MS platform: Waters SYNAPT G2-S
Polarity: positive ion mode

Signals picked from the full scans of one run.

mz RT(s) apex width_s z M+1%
302.080 8 3.3e2 5 - -
214.107 9 3.9e2 7 - -
107.086 9 3.1e2 9 - -
220.116 10 5.7e2 10 - -
218.103 10 3.8e2 8 - -
341.196 10 3.5e2 10 - -
218.928 13 4.4e2 11 - -
365.136 13 4.1e2 8 - -
268.912 16 9.8e2 10 - -
279.864 17 5.5e2 10 - -
381.180 17 4.3e2 5 - -
241.952 18 9.6e2 7 - -
158.003 18 4.9e2 5 - -
140.960 19 4.5e3 7 - -
181.986 19 4.3e3 8 - -
145.035 19 2.1e3 10 - -
209.980 19 1.6e3 6 - -
104.009 20 8.8e3 10 - -
214.917 20 7.8e3 7 - -
106.004 20 6.6e3 8 - -
158.096 20 6.2e3 6 - -
307.096 20 5.6e3 7 1 22
550.342 20 3.5e3 7 1 37
147.031 20 3.4e3 8 - -
399.122 20 3.3e3 7 - -
194.935 20 2.8e3 8 - -
192.940 20 2.7e3 9 - -
219.047 20 2.7e3 9 - -
427.116 20 1.9e3 8 - -
244.917 20 1.5e3 6 - -
401.236 20 1.4e3 6 - -
215.070 20 1.4e3 5 - -
229.893 20 1.3e3 9 - -
103.956 20 1.3e3 11 - -
226.873 20 1.3e3 6 - -
198.940 20 1.3e3 5 - -
146.998 20 1.3e3 20 - -
270.917 20 1.2e3 6 - -
144.982 20 1.1e3 6 - -
441.801 20 8.9e2 5 - -
252.906 20 8.8e2 5 - -
230.889 22 8.1e3 7 - -
229.141 22 5.3e3 8 - -
246.862 22 4.3e3 6 - -
594.368 22 3.2e3 7 1 40
638.394 22 3.1e3 7 1 40
682.420 22 3.0e3 7 1 33
714.533 22 3.0e3 7 - -
489.289 22 2.8e3 7 1 49
445.263 22 2.6e3 7 - -
186.900 22 2.5e3 6 - -
506.316 22 2.4e3 7 - -
473.262 22 2.3e3 5 - -
156.890 22 2.2e3 6 - -
533.315 22 2.1e3 8 1 51
208.912 22 2.0e3 6 - -
511.270 22 1.9e3 9 - -
383.127 22 1.9e3 9 - -
577.342 22 1.8e3 8 1 53
770.475 22 1.7e3 6 - -
262.862 22 1.5e3 9 - -
240.884 22 1.5e3 8 - -
462.290 22 1.4e3 5 - -
149.013 22 1.4e3 10 - -
245.865 22 1.3e3 6 - -
190.040 22 1.3e3 15 - -
721.506 22 1.2e3 8 - -
278.834 22 1.1e3 6 - -
458.786 22 1.1e3 7 - -
197.893 22 1.1e3 5 - -
379.192 22 1.0e3 7 - -
722.504 22 9.6e2 9 - -
180.868 22 9.0e2 5 - -
231.149 23 3.9e5 7 1 15
245.164 23 8.4e4 7 1 18
291.170 23 8.2e4 7 1 19
708.560 23 2.8e4 8 1 42
228.268 23 2.8e4 6 1 19
305.185 23 2.5e4 7 1 23
752.586 23 2.5e4 8 1 49
664.534 23 2.0e4 8 1 44
796.612 23 1.9e4 8 1 50
256.300 23 1.9e4 7 1 19
259.144 23 1.6e4 7 1 20
123.055 23 1.3e4 7 - -
840.638 23 1.2e4 8 1 49
213.138 23 8.9e3 7 1 16
620.508 23 8.7e3 9 1 43
309.278 23 8.4e3 10 1 25
570.420 23 8.4e3 8 1 43
572.435 23 8.1e3 7 1 26
526.394 23 8.0e3 8 1 39
616.461 23 7.7e3 8 1 35
109.101 23 7.2e3 7 - -
614.446 23 7.2e3 7 1 50
415.210 23 7.1e3 7 1 31
660.486 23 7.1e3 7 1 40
528.409 23 6.7e3 6 1 32
884.665 23 6.7e3 8 1 47
284.331 23 6.4e3 7 1 27
